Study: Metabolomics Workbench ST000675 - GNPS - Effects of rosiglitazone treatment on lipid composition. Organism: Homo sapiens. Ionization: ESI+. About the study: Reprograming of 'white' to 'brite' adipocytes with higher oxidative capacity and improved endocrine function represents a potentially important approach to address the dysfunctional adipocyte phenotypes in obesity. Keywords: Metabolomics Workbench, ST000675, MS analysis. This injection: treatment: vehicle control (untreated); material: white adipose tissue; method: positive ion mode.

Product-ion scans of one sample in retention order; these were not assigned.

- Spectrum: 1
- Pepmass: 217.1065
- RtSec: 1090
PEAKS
peak(54.988, 10)
peak(55.059, 4)
peak(56.967, 4)
peak(59.064, 15)
peak(71.961, 8)
peak(98.977, 73)
peak(100.076, 6)
peak(114.917, 14)
peak(115.965, 9)
peak(133.972, 15)
peak(157.017, 24)
peak(157.977, 10)
peak(158.012, 51)
peak(175.987, 19)
peak(180.980, 9)
peak(199.093, 14)
peak(200.099, 6)
peak(217.104, 100)

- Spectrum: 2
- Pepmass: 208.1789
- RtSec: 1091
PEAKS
peak(99.044, 11)
peak(106.962, 7)
peak(106.973, 7)
peak(107.054, 7)
peak(121.059, 12)
peak(124.091, 34)
peak(166.134, 5)
peak(166.140, 35)
peak(208.179, 100)

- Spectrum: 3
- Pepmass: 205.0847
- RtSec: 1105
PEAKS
peak(56.969, 28)
peak(58.073, 14)
peak(84.999, 26)
peak(85.007, 17)
peak(98.972, 18)
peak(101.017, 37)
peak(103.010, 19)
peak(106.072, 29)
peak(118.083, 20)
peak(118.938, 81)
peak(127.954, 57)
peak(131.051, 32)
peak(145.007, 100)
peak(145.052, 89)
peak(169.962, 72)
peak(170.973, 36)
peak(186.846, 38)
peak(188.097, 51)

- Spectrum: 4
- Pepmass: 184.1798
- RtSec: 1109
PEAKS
peak(70.033, 7)
peak(82.998, 100)
peak(84.084, 11)
peak(101.008, 56)
peak(101.017, 8)
peak(101.107, 39)
peak(124.025, 59)
peak(142.085, 20)
peak(143.057, 66)
peak(166.086, 5)
peak(166.978, 11)
peak(184.179, 65)

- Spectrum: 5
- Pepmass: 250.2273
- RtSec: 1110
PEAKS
peak(83.064, 4)
peak(84.081, 2)
peak(107.061, 3)
peak(123.083, 2)
peak(124.086, 42)
peak(164.114, 3)
peak(166.058, 3)
peak(166.132, 51)
peak(191.106, 1)
peak(208.180, 61)
peak(215.122, 5)
peak(232.150, 3)
peak(233.131, 2)
peak(250.230, 100)

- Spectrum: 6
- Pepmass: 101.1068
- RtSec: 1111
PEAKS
peak(55.058, 4)
peak(56.061, 6)
peak(56.985, 1)
peak(59.064, 35)
peak(60.048, 12)
peak(60.070, 1)
peak(84.089, 7)
peak(101.110, 100)

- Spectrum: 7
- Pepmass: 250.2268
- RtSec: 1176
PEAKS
peak(57.041, 2)
peak(83.064, 4)
peak(84.080, 1)
peak(93.070, 2)
peak(108.081, 2)
peak(123.075, 3)
peak(124.088, 42)
peak(157.118, 2)
peak(164.117, 7)
peak(166.068, 2)
peak(166.133, 55)
peak(167.153, 8)
peak(187.099, 2)
peak(190.085, 2)
peak(208.103, 1)
peak(208.181, 68)
peak(215.122, 2)
peak(250.227, 100)

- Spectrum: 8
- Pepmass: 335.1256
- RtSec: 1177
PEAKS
peak(154.928, 2)
peak(256.964, 22)
peak(335.129, 100)
